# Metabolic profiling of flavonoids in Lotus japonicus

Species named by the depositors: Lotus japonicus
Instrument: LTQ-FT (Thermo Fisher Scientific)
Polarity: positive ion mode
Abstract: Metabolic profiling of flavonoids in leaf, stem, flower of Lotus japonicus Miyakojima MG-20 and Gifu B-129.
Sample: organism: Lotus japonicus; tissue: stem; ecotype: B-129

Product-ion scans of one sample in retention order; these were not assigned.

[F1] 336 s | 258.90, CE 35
• 122.93:100
• 190.91:88
• 212.89:36

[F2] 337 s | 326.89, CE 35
• 258.78:100
• 280.78:88
• 242.93:22
• 190.93:16
• 308.11:4

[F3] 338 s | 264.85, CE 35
• 112.88:100
• 196.93:19

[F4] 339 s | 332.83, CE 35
• 264.82:100
• 248.79:31
• 286.81:13
• 256.81:6
• 258.82:5

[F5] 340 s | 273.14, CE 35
• 114.96:100
• 112.92:98
• 212.95:16
• 214.98:8

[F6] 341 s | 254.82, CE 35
• 112.82:100

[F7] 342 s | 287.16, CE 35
• 212.97:100
• 112.98:43
• 268.65:22
• 107.06:20
• 159.24:13
• 219.26:12
• 129.20:12
• 240.59:11
• 189.93:11
• 214.97:9
• 214.11:8
• 160.09:7
• 117.06:6
• 224.90:6

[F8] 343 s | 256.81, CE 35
• 114.86:100
• 112.91:85
• 210.98:5

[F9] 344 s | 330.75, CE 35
• 246.83:100
• 256.78:97
• 262.71:50
• 254.82:43
• 284.85:10
• 244.93:8

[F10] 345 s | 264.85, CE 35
• 112.91:100
• 114.90:8

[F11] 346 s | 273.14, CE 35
• 114.85:100
• 112.90:89
• 226.83:7

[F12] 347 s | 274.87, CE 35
• 190.95:100
• 206.80:66
• 122.94:29
• 114.99:9

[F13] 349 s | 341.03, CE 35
• 208.95:100

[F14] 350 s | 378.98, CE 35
• 209.02:100
• 309.92:94
• 247.91:37
• 312.00:25
• 310.93:12
• 210.12:6

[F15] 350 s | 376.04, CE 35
• 307.98:100
• 308.96:13
• 244.11:10

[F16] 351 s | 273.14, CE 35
• 213.09:100
• 255.07:49
• 114.97:44
• 214.91:38
• 234.04:33
• 176.88:32
• 231.15:30
• 271.35:21
• 173.91:20
• 235.98:18
• 234.97:17
• 113.03:16
• 256.15:16
• 199.21:15
• 175.06:14
• 228.15:14
• 218.99:13
• 216.00:12
• 254.00:10
• 226.94:10
• 161.04:10
• 229.07:9
• 158.03:9
• 163.25:8
• 245.25:8
• 111.06:7
• 142.30:7
• 231.79:6

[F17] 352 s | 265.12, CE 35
• 133.12:100
• 184.07:33
• 122.06:32
• 144.11:15
• 114.96:13
• 165.97:11
• 104.16:9
• 112.99:6
• 228.10:5
• 186.13:4

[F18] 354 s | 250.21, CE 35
• 173.03:100
• 114.96:30
• 117.05:11
• 174.02:10
• 230.98:6
• 174.99:6
• 101.04:6

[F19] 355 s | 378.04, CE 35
• 309.92:100
• 309.10:25
• 310.97:14
• 307.94:5

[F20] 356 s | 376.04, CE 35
• 307.92:100
• 308.94:13

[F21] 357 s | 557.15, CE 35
• 287.15:100
• 421.01:55
• 459.10:53
• 539.27:50
• 457.92:44
• 286.13:42
• 424.93:40
• 422.87:38
• 423.88:38
• 317.10:29
• 386.55:25
• 425.99:24
• 375.95:23
• 361.17:23
• 412.85:22
• 459.88:22
• 268.87:20
• 517.88:20
• 438.84:19
• 540.32:18
• 293.11:18
• 520.90:18
• 365.15:17
• 390.20:17
• 367.16:16
• 436.21:13
• 219.81:13
• 260.75:13

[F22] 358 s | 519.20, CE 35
• 195.00:100
• 356.96:78
• 324.95:34
• 356.34:31
• 293.13:26
• 324.00:19
• 162.99:18
• 309.09:14
• 421.92:14
• 398.93:9
• 385.90:6
• 500.11:6
• 338.91:6
• 421.15:6
• 419.91:6
• 384.90:5
• 281.13:5
• 502.91:5
• 400.07:5
• 294.20:4

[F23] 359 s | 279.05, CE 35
• 204.87:100
• 261.02:94
• 260.09:57
• 149.15:30
• 237.02:18
• 104.10:11
• 220.99:10
• 147.15:9
• 98.99:9
• 262.16:7
• 239.02:7
• 249.12:6
• 259.13:5
• 206.22:5
• 233.21:4
• 242.02:4

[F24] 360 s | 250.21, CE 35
• 173.00:100
• 114.95:34
• 117.01:13
• 173.98:13
• 230.90:8
• 175.01:8
• 101.02:4

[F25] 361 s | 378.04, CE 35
• 309.97:100
• 309.24:28
• 310.91:14
• 307.96:4

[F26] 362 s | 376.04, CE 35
• 308.00:100
• 308.93:13

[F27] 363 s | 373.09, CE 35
• 292.68:100
• 146.15:84
• 148.09:15
• 147.20:4

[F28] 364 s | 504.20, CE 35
• 148.03:100
• 356.99:6

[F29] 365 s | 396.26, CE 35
• 148.00:100
• 248.97:53
• 304.91:18
• 130.04:10
• 298.00:5

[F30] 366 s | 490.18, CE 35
• 148.03:100
• 443.00:5
